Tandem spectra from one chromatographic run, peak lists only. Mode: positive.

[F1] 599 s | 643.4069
strong (>30%): 643.4069
medium (5-30%): 619.3964 619.7380 640.4290 640.9297 641.4297 641.9066
weak (<5%): 313.1900 333.1934 620.0724 627.3690 639.8810 640.0760 640.1253

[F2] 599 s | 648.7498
strong (>30%): 648.7507
medium (5-30%): 628.7297 629.0684 645.4527 646.4534
weak (<5%): 117.0867 226.9426 624.3987 625.0717 629.4014 629.7390 631.1505 631.3957 631.6498 645.6514 645.9073 646.8607 647.1275

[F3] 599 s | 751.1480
strong (>30%): 719.4736 719.9758 720.4773 751.1495
medium (5-30%): 720.9802
weak (<5%): 721.4801 726.7982 727.1359 727.4625 747.7763 748.4908 749.0005 749.4879

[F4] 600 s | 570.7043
strong (>30%): 570.7045 571.0393
medium (5-30%): 570.0328 570.3669
weak (<5%): 569.3627 569.6994 570.3027 570.5417 570.8204 570.8842

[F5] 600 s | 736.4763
strong (>30%): 736.4764
medium (5-30%): 184.0679
weak (<5%): 157.1175 226.9442 704.4564 712.1234 712.4578 712.7955 713.1260 716.7928 717.1279 717.4679 719.9175 720.1708 720.6808 732.8005 733.1014 733.2119 733.4404 733.7656 734.4375 734.5515 734.6885 734.9324

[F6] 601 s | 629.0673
strong (>30%): 629.0690
weak (<5%): 115.0726 157.1190 218.9122 447.2826 604.7249 605.0583 625.7366 626.5690 627.1694 627.3168 627.3765 627.4443

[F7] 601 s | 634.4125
strong (>30%): 634.4119
medium (5-30%): 226.9453 614.0588 614.3915 631.1539 631.3989 631.6491 631.9016 632.4063
weak (<5%): 90.9751 117.0884 158.9587 614.7269 615.0611 630.9002 631.5786 632.1461 632.6211

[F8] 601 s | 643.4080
strong (>30%): 643.4089
medium (5-30%): 619.4022 619.7390 620.0715 640.4284 640.9338 641.9058
weak (<5%): 157.1163 175.1285 215.1612 333.1899 617.0585 620.3979 631.4016 639.8751 641.4357

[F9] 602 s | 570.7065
strong (>30%): 570.7072 571.0421
medium (5-30%): 570.0359 570.3699
weak (<5%): 569.3624 569.6998

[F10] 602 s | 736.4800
strong (>30%): 736.4806
medium (5-30%): 184.0689 712.4625
weak (<5%): 157.1194 226.9452 704.4479 711.4533 711.7943 712.1224 712.7946 713.1287 716.7934 717.1231 717.4595 719.6743 719.9285 720.6755 733.1085 733.4466 733.7831 734.2085 734.4514 734.5587 734.6849 734.9386

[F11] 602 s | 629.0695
strong (>30%): 629.0704
weak (<5%): 283.2614 604.7294 605.0623 605.3979 609.3963 609.7289 626.3917 627.1649 627.3913 627.4461 627.5029 627.5648

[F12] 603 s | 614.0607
strong (>30%): 614.0616
weak (<5%): 117.0869 157.1172 570.7068 571.0383 590.0471 590.3849 590.7274 610.7318 611.3903 612.4029

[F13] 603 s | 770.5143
strong (>30%): 770.5148
weak (<5%): 157.1189 184.0697 226.9466 721.8073 750.8237 751.1625 751.4903 751.8271 766.7996 766.9612 767.1315 767.2111 767.4645 767.7163 767.8044 767.9619 768.1375 768.2102 768.4756

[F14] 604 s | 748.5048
strong (>30%): 748.5035
weak (<5%): 157.1200 719.4831 719.9869 722.1451 722.4720 726.8052 727.1425 727.4752 729.4752 729.7257 729.9645 745.2055 745.4566 745.6968 745.8201 745.9499 746.1575 746.1943 746.4823

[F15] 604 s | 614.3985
strong (>30%): 614.3986
weak (<5%): 117.0886 157.1197 371.2341 570.7166 590.0590 590.3942 590.7229 595.0567 595.4013 598.8848 611.4037 612.4078

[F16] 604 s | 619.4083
strong (>30%): 619.4089
medium (5-30%): 539.9976 599.3909
weak (<5%): 289.9343 393.9644 413.9686 415.9637 455.9822 475.9856 477.9796 541.0005 558.0070 599.7269 600.0550 600.4033 616.3928 616.6447 616.8828 617.1219 617.3669 617.6193

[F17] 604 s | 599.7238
strong (>30%): 599.7237
weak (<5%): 115.0751 117.0884 157.1199 158.9595 175.1291 226.9476 240.9094 596.3876 598.1251

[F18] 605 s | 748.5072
strong (>30%): 748.5075
weak (<5%): 157.1198 727.4824 745.2044 745.4506

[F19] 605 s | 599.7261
strong (>30%): 599.7268
weak (<5%): 99.0799 115.0745 157.1194 158.9619 226.9496 371.2346 585.3846 596.3948

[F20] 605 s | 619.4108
strong (>30%): 619.4100
medium (5-30%): 477.9848 539.9996 599.3950 599.7227
weak (<5%): 393.9633 413.9746 415.9695 455.9889 475.9899 540.9979 558.0074 600.0618 600.4046 616.3953 616.6409 616.8729 617.1351 617.3663 617.4460

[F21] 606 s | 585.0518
strong (>30%): 585.0505
weak (<5%): 117.0893 158.9604 175.1313 186.1231 226.9494 242.9224 243.9399 409.2632 438.2922 571.0314 583.3861

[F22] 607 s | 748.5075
strong (>30%): 748.5079
weak (<5%): 157.1204

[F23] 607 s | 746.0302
strong (>30%): 157.1207 721.4769 721.8134 722.1463 727.4868 742.5065 743.0097 743.5115
medium (5-30%): 99.0796 177.1162 206.1365 215.1607 429.2746 722.4797 727.9874 728.4893 729.7278 729.9773 742.7952 743.1328 744.0100

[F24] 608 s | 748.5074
strong (>30%): 748.5075
weak (<5%): 157.1203

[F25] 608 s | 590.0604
strong (>30%): 590.0606
weak (<5%): 587.5408

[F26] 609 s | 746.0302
strong (>30%): 157.1204 721.4778 721.8123 722.1489 727.4850 742.5063 743.0081 743.5059
medium (5-30%): 99.0797 177.1166 206.1372 215.1601 429.2786 722.4819 727.9844 728.4897 729.7262 729.9761 742.7966 744.0090

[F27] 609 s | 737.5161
strong (>30%): 157.1205
medium (5-30%): 81.0311 99.0791 115.0738 117.0898 158.1242 177.1163 184.0715 206.1363 215.1615 255.1532 295.1820 353.2238 371.2372 411.2655 429.2790 430.2797 469.3070 487.3174 527.3505 712.1398 712.4726 712.8050 718.4664 718.7210 718.9678 719.4765 733.9421 734.1907 734.4451 734.6951 734.9496 735.2028 735.4581 735.7023 735.9523

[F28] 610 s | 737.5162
strong (>30%): 157.1205
medium (5-30%): 81.0309 99.0791 115.0734 117.0889 158.1221 177.1163 184.0705 206.1374 215.1614 233.1712 255.1552 295.1869 353.2255 371.2361 411.2707 429.2791 469.3074 487.3173 527.3519 545.3637 603.4000 712.4719 718.4725 718.7183 718.9737 719.2184 719.4763 733.9432 734.1955 734.4457 734.6965 734.9493 735.2021 735.4526 735.7077

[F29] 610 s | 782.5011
strong (>30%): 748.5086 749.0096 749.5107
medium (5-30%): 750.0110
weak (<5%): 184.0714 750.5126 756.1713 756.5030

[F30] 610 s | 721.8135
strong (>30%): 721.8142
medium (5-30%): 718.4680 718.7198 718.9714 719.2203 719.4854 719.9887
weak (<5%): 117.0897 663.0986 677.4355 697.4608 697.7941 698.1270 698.4581 701.6904 702.1366 702.4675 704.2148 718.1441 718.8337 719.1353 719.7134 720.1850

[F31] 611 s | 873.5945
strong (>30%): 873.5959
weak (<5%): 117.0904 175.1293 819.2173 836.5603 837.0615 837.5657 843.5705 844.0738 844.5728 852.9003 853.2320 853.5677 853.8962 871.5817 872.0327

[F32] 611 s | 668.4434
strong (>30%): 668.4430
medium (5-30%): 648.0906 648.4232 664.8987 665.4005
weak (<5%): 226.9471 590.3939 643.4119 643.7545 644.4254 648.7594 649.0870 653.8937 665.1486 665.6557 665.9072 666.4135

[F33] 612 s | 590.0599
strong (>30%): 590.0605 590.3950
medium (5-30%): 589.3888 589.7231
weak (<5%): 588.7151 589.0507 590.2314

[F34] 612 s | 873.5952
strong (>30%): 873.5962
weak (<5%): 117.0896 175.1313 233.1708 819.2086 836.5600 837.0606 837.5631 844.5752 852.8989 853.2340 853.5711 853.8979 870.5452

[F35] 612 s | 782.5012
strong (>30%): 748.5087 749.0101 749.5123
medium (5-30%): 184.0704 750.0115 756.1703 756.5035
weak (<5%): 750.5140 755.8364 756.8387 761.1650 779.4955 779.8422 780.5097

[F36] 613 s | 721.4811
strong (>30%): 718.7202 718.9703 719.4811 721.4800
medium (5-30%): 718.4680 719.2223 719.7222
weak (<5%): 117.0897 226.9474 682.1988 697.1229 697.4592 697.7957 698.1327 701.4355 701.6773 702.1859 704.2128 705.4298 707.4634 717.8073 718.0960 718.1580 718.2209 718.6305 718.8196

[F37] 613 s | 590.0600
strong (>30%): 590.0607 590.3950
medium (5-30%): 589.3893 589.7238
weak (<5%): 588.7176 589.0493 589.8857 590.2336

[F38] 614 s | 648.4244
strong (>30%): 648.4259
medium (5-30%): 645.4208 645.6729 645.9230 646.1724 646.4180 646.6704
weak (<5%): 117.0901 157.1224 590.0593 590.3966 624.0830 624.4189 624.7635 634.4162 645.1840 646.7559 646.9045

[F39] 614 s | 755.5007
strong (>30%): 755.5010
medium (5-30%): 184.0706 731.4837
weak (<5%): 706.8105 718.7134 718.9710 720.4940 730.8090 731.8179 732.1524 732.4831 734.9440 735.1942 736.1586 736.4897 736.8240 751.4924 751.8286 752.1493 752.4617 752.8038 752.9706 753.0654 753.1418 753.2120 753.4656 753.7036

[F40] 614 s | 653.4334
strong (>30%): 653.4349
medium (5-30%): 633.4167 633.7499 634.0828
weak (<5%): 226.9478 634.4178 634.9075 635.4084 649.7675 649.9199 650.4085 650.6359 650.7390 651.3957

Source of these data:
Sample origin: Mus musculus
Mass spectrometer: impact
Preparation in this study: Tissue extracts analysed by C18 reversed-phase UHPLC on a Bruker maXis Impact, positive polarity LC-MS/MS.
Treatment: Candida colonization
Material: vagina
Method: C18 RP-UHPLC positive maXis Impact
Accession: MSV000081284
